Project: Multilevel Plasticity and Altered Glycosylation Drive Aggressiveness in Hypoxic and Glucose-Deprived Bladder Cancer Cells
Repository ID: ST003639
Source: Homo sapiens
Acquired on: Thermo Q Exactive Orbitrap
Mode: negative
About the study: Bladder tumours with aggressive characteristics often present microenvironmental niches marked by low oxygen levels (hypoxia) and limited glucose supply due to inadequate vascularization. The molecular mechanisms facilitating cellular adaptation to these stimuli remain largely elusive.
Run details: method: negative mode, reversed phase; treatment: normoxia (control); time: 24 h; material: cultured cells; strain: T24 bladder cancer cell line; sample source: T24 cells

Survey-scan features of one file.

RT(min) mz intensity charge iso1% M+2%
11.66 160.9961 9.9e4 - - -
11.66 336.9740 9.5e4 - - -
11.66 101.9233 9.2e4 - - -
11.66 175.0259 9.1e4 - - -
11.66 131.0230 9.0e4 - - -
11.66 197.0081 8.4e4 - - -
11.66 230.9867 8.0e4 - - -
11.66 115.9435 7.9e4 - - -
11.66 194.0219 7.6e4 - - -
11.66 100.9451 7.5e4 - - -
11.66 119.0242 7.5e4 - - -
11.66 151.0065 7.4e4 - - -
11.66 215.9830 7.3e4 - - -
11.66 137.9936 7.2e4 - - -
11.66 156.9910 7.0e4 - - -
11.66 163.0026 6.9e4 - - -
11.66 373.0974 6.6e4 - - -
11.66 204.0667 5.6e4 - - -
11.66 179.8834 5.4e4 - - -
11.66 148.0255 5.3e4 - - -
11.66 302.9717 5.2e4 - - -
11.66 164.9801 4.9e4 - - -
11.66 212.9793 4.7e4 - - -
11.68 145.9997 5.6e5 - - -
11.68 117.0198 4.7e5 - - -
11.68 251.0964 4.7e5 1 12 -
11.68 277.1851 3.3e5 - - -
11.68 85.9985 2.9e5 - - -
11.68 209.0853 2.7e5 - - -
11.68 146.0180 2.4e5 - - -
11.68 268.0514 2.4e5 - - -
11.68 144.0197 2.3e5 - - -
11.68 146.0568 2.3e5 - - -
11.68 123.9729 2.2e5 - - -
11.68 146.0151 2.1e5 - - -
11.68 196.0107 2.1e5 - - -
11.68 794.5503 1.9e5 - - -
11.68 158.9183 1.7e5 - - -
11.68 223.8646 1.6e5 - - -
11.68 274.9768 1.5e5 - - -
11.68 223.1012 1.4e5 - - -
11.68 168.9888 1.4e5 - - -
11.68 183.0421 1.2e5 - - -
11.68 219.9841 1.2e5 - - -
11.68 189.0051 1.1e5 - - -
11.68 140.0097 1.1e5 - - -
11.68 112.9540 1.0e5 - - -
11.68 121.0147 9.9e4 - - -
11.68 212.0328 9.5e4 - - -
11.68 80.9157 8.5e4 - - -
11.68 281.9814 8.2e4 - - -
11.68 125.9198 8.1e4 - - -
11.68 125.9234 7.5e4 - - -
11.68 233.0332 7.2e4 - - -
11.68 315.9833 7.0e4 - - -
11.68 173.0101 6.7e4 - - -
11.68 101.9468 6.7e4 - - -
11.68 218.9863 6.5e4 - - -
11.68 185.0103 6.5e4 - - -
11.68 192.0314 6.5e4 - - -
11.68 101.9220 6.0e4 - - -
11.68 209.0330 5.7e4 - - -
11.68 106.0037 5.6e4 - - -
11.68 133.0011 5.1e4 - - -
11.68 102.0087 4.8e4 - - -
11.68 468.9737 4.6e4 - - -
11.70 351.1858 5.8e5 1 16 -
11.70 126.9042 3.5e5 - - -
11.70 236.0966 3.0e5 - - -
11.70 131.0357 2.3e5 - - -
11.70 252.0732 2.0e5 - - -
11.70 347.9906 1.7e5 - - -
11.70 94.9798 1.5e5 - - -
11.70 158.9587 1.2e5 - - -
11.70 151.0142 1.1e5 - - -
11.70 145.9906 1.0e5 - - -
11.70 128.9960 8.5e4 - - -
11.70 208.9843 8.3e4 - - -
11.70 337.1702 7.6e4 - - -
11.70 191.0208 7.1e4 - - -
11.70 252.0788 6.9e4 - - -
11.70 154.9837 6.4e4 - - -
11.70 237.0806 6.3e4 - - -
11.70 265.0121 5.4e4 - - -
11.70 187.0255 4.4e4 - - -
11.72 137.9859 5.5e5 - - -
11.72 125.8992 1.2e5 - - -
11.72 147.9967 7.9e4 - - -
11.72 127.9957 7.7e4 - - -
11.72 237.1170 6.0e4 - - -
11.72 82.9708 5.7e4 - - -
11.72 251.1330 5.6e4 - - -
11.74 307.1560 3.6e5 - - -
11.74 410.2383 1.1e5 - - -
11.74 293.1406 8.6e4 - - -
11.74 172.0261 7.8e4 - - -
11.74 157.0262 6.3e4 - - -
11.74 305.0711 6.1e4 - - -
11.74 574.9583 4.8e4 - - -
11.77 218.9655 6.7e5 - - -
